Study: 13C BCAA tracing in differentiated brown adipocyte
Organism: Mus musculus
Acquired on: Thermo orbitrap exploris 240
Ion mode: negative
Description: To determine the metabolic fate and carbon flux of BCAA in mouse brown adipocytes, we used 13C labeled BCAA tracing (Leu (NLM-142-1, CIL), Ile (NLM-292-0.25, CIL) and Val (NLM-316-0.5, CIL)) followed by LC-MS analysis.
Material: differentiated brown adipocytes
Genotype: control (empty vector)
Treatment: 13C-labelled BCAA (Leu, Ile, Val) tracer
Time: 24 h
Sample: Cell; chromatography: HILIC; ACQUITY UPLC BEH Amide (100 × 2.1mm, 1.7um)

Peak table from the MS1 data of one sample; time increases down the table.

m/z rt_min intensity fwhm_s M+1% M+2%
478.9778 8.53 8.7e4 5 - -
549.9897 8.53 8.5e4 4 - -
535.9629 8.53 8.0e4 2 - -
112.9856 8.54 6.9e5 13 - -
173.0092 8.54 5.5e5 11 - -
119.0350 8.54 4.2e5 8 - -
273.9424 8.54 1.4e5 9 - -
193.0295 8.54 1.2e5 5 - -
113.0155 8.54 1.2e5 18 - -
175.0159 8.54 7.4e4 5 - -
179.0381 8.55 1.7e5 7 - -
72.9931 8.55 9.2e4 120 - -
312.8912 8.57 1.0e5 15 20 -
252.9244 8.58 3.4e5 14 - -
330.9019 8.58 1.6e5 13 15 -
310.9300 8.58 1.4e5 11 - -
348.9116 8.58 8.6e4 15 - -
314.9655 8.58 8.1e4 22 - -
234.9137 8.60 1.4e5 14 - -
236.9880 8.61 1.8e5 9 8 -
282.9578 8.61 7.7e4 15 - -
195.9058 8.62 6.4e5 6 - -
192.9114 8.62 2.1e5 6 - -
270.0031 8.62 8.9e4 25 - -
256.9024 8.64 1.5e5 7 - -
552.0053 8.64 1.0e5 5 - -
338.8922 8.65 1.1e5 8 18 17
196.9943 8.70 2.9e5 7 - -
154.0622 8.70 2.7e5 14 10 -
255.1076 8.72 7.3e5 6 9 -
337.1108 8.72 2.1e5 6 14 -
179.0381 8.72 1.7e5 11 - -
369.1976 8.72 1.3e5 4 - -
293.0634 8.72 1.3e5 6 - -
271.0815 8.72 1.3e5 6 - -
131.0826 8.72 1.1e5 6 - -
347.2156 8.72 9.9e4 3 - -
319.0636 8.80 1.0e6 5 3 7
278.0006 8.80 5.1e5 75 - -
146.9660 8.80 1.1e5 6 - -
313.1859 8.80 8.6e4 4 - -
227.1014 8.82 4.2e5 7 7 -
196.9943 8.82 3.8e5 12 - -
309.1046 8.82 1.4e5 5 15 -
265.0572 8.82 9.8e4 5 - -
287.1100 8.82 9.6e4 6 - -
146.1016 8.82 9.4e4 4 - -
397.0405 8.82 8.2e4 5 - -
320.0622 8.82 7.7e4 4 - -
119.0350 8.87 4.3e5 26 - -
179.0381 8.88 2.0e5 18 - -
116.9286 8.90 5.7e5 25 - -
192.9114 8.93 1.9e5 15 - -
304.1880 8.93 1.2e5 3 - -
323.1462 8.94 2.0e5 4 15 -
154.9474 8.97 5.8e5 21 - -
88.0404 8.98 2.2e5 9 - -
116.9286 9.01 6.2e5 24 - -
117.9287 9.02 8.6e4 82 - -
112.9856 9.04 7.3e5 55 - -
154.9474 9.06 6.3e5 7 - -
166.9837 9.06 3.3e5 27 - -
119.0350 9.08 4.3e5 6 - -
173.9575 9.12 5.2e5 31 - -
179.0381 9.13 2.0e5 7 - -
196.9943 9.15 3.9e5 9 - -
119.0350 9.21 4.1e5 4 - -
166.9837 9.21 3.4e5 17 - -
179.0381 9.21 1.8e5 6 - -
154.9474 9.23 6.4e5 8 - -
173.9575 9.23 5.2e5 5 - -
247.9900 9.23 1.9e5 77 - -
174.9550 9.26 3.3e5 5 - -
88.0404 9.26 2.1e5 56 - -
119.0350 9.35 4.1e5 11 - -
154.9474 9.38 6.9e5 9 - -
195.9058 9.39 6.1e5 12 - -
223.0200 9.39 2.3e5 91 - -
89.0256 9.41 7.6e4 7 - -
173.9575 9.42 5.6e5 10 - -
196.9943 9.45 4.4e5 21 - -
236.9531 9.46 3.9e5 83 14 -
201.0255 9.47 6.1e5 25 - -
116.9286 9.49 5.3e5 21 - -
174.9621 9.49 1.1e5 78 - -
283.0287 9.50 2.1e5 67 - -
195.9058 9.52 6.4e5 13 - -
192.9114 9.52 2.1e5 41 - -
196.9028 9.52 1.2e5 73 - -
272.8833 9.53 9.4e5 112 - -
174.9550 9.53 3.7e5 3 - -
154.9474 9.54 7.2e5 7 - -
365.0312 9.54 1.1e5 65 23 -
155.9469 9.56 8.9e4 79 - -
381.0092 9.56 7.8e4 65 - -
119.0350 9.57 4.2e5 11 - -
121.0295 9.58 1.5e5 214 - -
305.0233 9.58 1.1e5 72 - -
173.9575 9.60 6.2e5 11 - -
250.9816 9.60 1.0e5 76 - -
